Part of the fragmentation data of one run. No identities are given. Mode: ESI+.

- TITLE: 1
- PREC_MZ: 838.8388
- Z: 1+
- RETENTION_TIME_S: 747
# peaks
226.951 / 100,
158.964 / 43,
90.977 / 41,
362.925 / 14,
74.097 / 11,
294.940 / 6,
690.471 / 4,
832.608 / 4,
666.266 / 4,
547.355 / 4,
178.229 / 3

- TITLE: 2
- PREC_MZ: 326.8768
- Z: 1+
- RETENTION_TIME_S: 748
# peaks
90.977 / 100,
303.328 / 12,
159.880 / 5

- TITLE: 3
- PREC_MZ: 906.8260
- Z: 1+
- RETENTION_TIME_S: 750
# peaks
226.951 / 100,
158.964 / 50,
90.977 / 41,
362.927 / 23,
74.097 / 11,
220.269 / 11,
430.915 / 6,
294.939 / 5,
194.026 / 5,
129.140 / 5,
735.335 / 4,
161.797 / 4,
608.070 / 4

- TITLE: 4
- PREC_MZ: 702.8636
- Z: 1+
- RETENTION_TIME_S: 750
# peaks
226.952 / 100,
90.977 / 76,
158.964 / 62,
362.925 / 7,
303.324 / 4,
294.939 / 3,
89.060 / 2,
356.943 / 2,
223.960 / 2,
74.097 / 2,
123.147 / 2,
224.112 / 2,
226.974 / 1

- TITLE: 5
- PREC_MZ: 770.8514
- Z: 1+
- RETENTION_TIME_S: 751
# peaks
226.952 / 100,
90.977 / 55,
158.964 / 44,
217.009 / 22,
362.929 / 11,
226.977 / 4,
303.340 / 4,
294.939 / 3,
216.983 / 3,
74.097 / 3,
369.113 / 3,
251.297 / 2,
80.948 / 2,
129.094 / 2

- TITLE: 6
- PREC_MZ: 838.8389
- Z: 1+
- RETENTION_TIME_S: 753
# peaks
226.951 / 100,
158.964 / 52,
90.977 / 49,
362.927 / 22,
217.220 / 17,
217.246 / 13,
74.097 / 9,
303.336 / 7,
430.914 / 7,
294.939 / 6,
226.927 / 6,
390.798 / 4,
69.918 / 3

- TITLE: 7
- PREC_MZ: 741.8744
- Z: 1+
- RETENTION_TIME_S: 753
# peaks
129.988 / 100,
265.962 / 92,
226.951 / 73,
90.977 / 68,
158.964 / 52,
197.975 / 26,
303.321 / 10,
74.097 / 10,
265.932 / 9,
62.982 / 8,
701.800 / 7,
89.929 / 7,
523.240 / 6,
159.024 / 6,
82.964 / 6

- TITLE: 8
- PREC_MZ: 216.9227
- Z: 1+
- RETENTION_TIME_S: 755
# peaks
80.948 / 100,
90.977 / 35,
165.172 / 3

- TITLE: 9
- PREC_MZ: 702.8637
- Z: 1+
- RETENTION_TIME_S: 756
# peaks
226.951 / 100,
90.977 / 73,
158.964 / 64,
362.925 / 5,
226.977 / 4,
224.913 / 3,
129.988 / 2,
294.939 / 2,
298.343 / 2,
433.170 / 2,
89.060 / 2,
236.762 / 2

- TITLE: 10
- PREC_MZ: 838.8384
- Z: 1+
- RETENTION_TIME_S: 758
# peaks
226.951 / 100,
158.964 / 51,
90.977 / 45,
362.927 / 21,
74.097 / 7,
430.915 / 6,
303.349 / 6,
294.939 / 5,
380.425 / 3,
76.067 / 3,
258.280 / 3,
96.120 / 2,
66.922 / 2

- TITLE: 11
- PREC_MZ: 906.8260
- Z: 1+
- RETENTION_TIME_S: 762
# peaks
226.952 / 100,
158.964 / 51,
90.977 / 38,
362.927 / 24,
430.910 / 9,
74.097 / 9,
294.938 / 4,
303.321 / 4,
346.395 / 4,
804.606 / 4,
206.074 / 3,
185.040 / 3,
508.257 / 3,
739.037 / 3

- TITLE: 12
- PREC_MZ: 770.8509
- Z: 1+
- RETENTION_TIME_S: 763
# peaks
226.951 / 100,
90.977 / 65,
158.964 / 62,
217.012 / 12,
216.985 / 9,
362.926 / 9,
294.937 / 5,
226.977 / 4,
303.340 / 3,
74.097 / 3,
258.712 / 2,
359.678 / 2,
134.994 / 2

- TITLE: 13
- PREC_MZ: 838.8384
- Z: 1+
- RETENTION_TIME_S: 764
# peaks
226.952 / 100,
158.964 / 53,
90.977 / 48,
362.926 / 16,
303.328 / 9,
430.913 / 6,
74.097 / 6,
294.939 / 5,
258.185 / 2,
86.010 / 2,
99.911 / 2,
107.980 / 2

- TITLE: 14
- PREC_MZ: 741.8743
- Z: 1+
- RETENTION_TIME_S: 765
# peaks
265.962 / 100,
129.988 / 90,
226.952 / 77,
90.977 / 74,
158.964 / 53,
197.975 / 22,
62.982 / 6,
546.741 / 6,
394.447 / 5

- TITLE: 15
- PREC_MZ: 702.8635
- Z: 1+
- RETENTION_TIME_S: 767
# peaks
226.951 / 100,
90.977 / 61,
158.964 / 55,
362.925 / 5,
224.914 / 3,
294.938 / 3,
192.189 / 2,
74.097 / 1,
89.060 / 1,
337.149 / 1,
111.948 / 1,
526.304 / 1

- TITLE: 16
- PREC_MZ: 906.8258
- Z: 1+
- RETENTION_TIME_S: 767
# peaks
226.952 / 100,
158.964 / 48,
90.977 / 41,
362.927 / 20,
216.908 / 19,
216.881 / 10,
430.912 / 9,
294.939 / 7,
74.097 / 6,
303.316 / 4,
859.363 / 3,
303.347 / 3,
95.007 / 3,
278.897 / 3

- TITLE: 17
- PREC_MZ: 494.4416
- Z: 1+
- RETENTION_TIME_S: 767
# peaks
74.097 / 100,
57.071 / 10,
303.321 / 9,
77.047 / 5

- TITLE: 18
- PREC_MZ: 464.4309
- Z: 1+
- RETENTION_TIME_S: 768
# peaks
74.097 / 100,
221.973 / 20,
57.071 / 12,
410.258 / 7,
303.330 / 6

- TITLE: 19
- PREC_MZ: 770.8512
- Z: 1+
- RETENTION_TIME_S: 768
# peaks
226.951 / 100,
158.964 / 56,
90.977 / 54,
362.927 / 11,
303.320 / 6,
226.977 / 4,
74.097 / 4,
294.938 / 3,
430.910 / 2,
173.911 / 2,
204.011 / 2,
512.282 / 2,
129.998 / 1

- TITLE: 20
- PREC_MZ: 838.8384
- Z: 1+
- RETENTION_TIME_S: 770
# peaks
226.951 / 100,
158.964 / 48,
90.977 / 45,
362.927 / 15,
294.939 / 6,
430.913 / 5,
226.977 / 4,
74.097 / 4

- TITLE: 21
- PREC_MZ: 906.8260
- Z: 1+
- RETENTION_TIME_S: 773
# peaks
226.951 / 100,
158.964 / 48,
90.977 / 42,
362.926 / 21,
430.910 / 7,
220.255 / 6,
74.097 / 6,
226.977 / 5,
220.230 / 5,
294.939 / 4,
302.876 / 3,
118.834 / 3,
379.663 / 3,
255.116 / 2,
676.730 / 2

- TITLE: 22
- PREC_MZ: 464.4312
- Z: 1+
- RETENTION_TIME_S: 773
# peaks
74.097 / 100,
224.327 / 14,
57.071 / 11,
91.154 / 5,
99.007 / 5,
100.180 / 5

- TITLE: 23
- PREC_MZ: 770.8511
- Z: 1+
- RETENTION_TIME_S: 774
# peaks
226.951 / 100,
90.977 / 67,
158.964 / 53,
362.925 / 9,
303.323 / 6,
74.097 / 2,
430.911 / 2,
365.073 / 2,
525.357 / 2,
265.119 / 2,
206.141 / 2,
55.012 / 1,
720.489 / 1,
55.016 / 1

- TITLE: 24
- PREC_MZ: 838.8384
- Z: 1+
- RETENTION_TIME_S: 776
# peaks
226.951 / 100,
158.964 / 50,
90.977 / 48,
362.925 / 19,
303.336 / 7,
294.939 / 6,
430.914 / 5,
74.097 / 4,
649.693 / 2,
216.941 / 2,
200.140 / 2,
531.672 / 2

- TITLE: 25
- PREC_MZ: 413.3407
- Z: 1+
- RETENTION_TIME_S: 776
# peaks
74.097 / 100,
303.318 / 6,
166.099 / 4,
57.070 / 4

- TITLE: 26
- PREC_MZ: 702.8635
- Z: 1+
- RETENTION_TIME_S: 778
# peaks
226.951 / 100,
90.977 / 68,
158.964 / 63,
362.925 / 6,
294.939 / 2,
224.922 / 2,
133.087 / 1,
110.101 / 1,
96.046 / 1

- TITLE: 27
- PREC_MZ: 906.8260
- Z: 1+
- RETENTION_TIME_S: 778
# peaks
226.952 / 100,
158.964 / 43,
90.977 / 41,
362.927 / 20,
430.913 / 11,
74.097 / 6,
294.938 / 5,
226.978 / 5,
894.533 / 3,
414.941 / 2,
415.276 / 2,
143.002 / 2,
621.704 / 2,
139.051 / 2,
241.181 / 2,
130.976 / 2

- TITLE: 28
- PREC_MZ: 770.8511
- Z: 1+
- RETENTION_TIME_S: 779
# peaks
226.951 / 100,
90.977 / 60,
158.964 / 55,
362.926 / 11,
303.343 / 5,
294.939 / 3,
92.986 / 2,
72.961 / 2,
497.840 / 1,
68.031 / 1,
59.009 / 1

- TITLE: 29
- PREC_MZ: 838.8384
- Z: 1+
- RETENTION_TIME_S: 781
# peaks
226.951 / 100,
158.964 / 50,
90.977 / 41,
362.926 / 17,
217.911 / 7,
217.937 / 6,
430.914 / 6,
226.977 / 4,
294.938 / 4,
303.335 / 2,
242.242 / 2,
520.132 / 2,
655.027 / 2,
306.706 / 2,
74.097 / 2,
427.726 / 2,
142.172 / 2

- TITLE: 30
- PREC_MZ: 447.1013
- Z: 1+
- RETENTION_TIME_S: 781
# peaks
311.127 / 100,
142.939 / 39,
217.795 / 35,
90.977 / 13,
106.951 / 5,
74.097 / 4

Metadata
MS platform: Q Exactive
Method: LC-MS/MS positive mode, Q Exactive
Run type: blank
Project: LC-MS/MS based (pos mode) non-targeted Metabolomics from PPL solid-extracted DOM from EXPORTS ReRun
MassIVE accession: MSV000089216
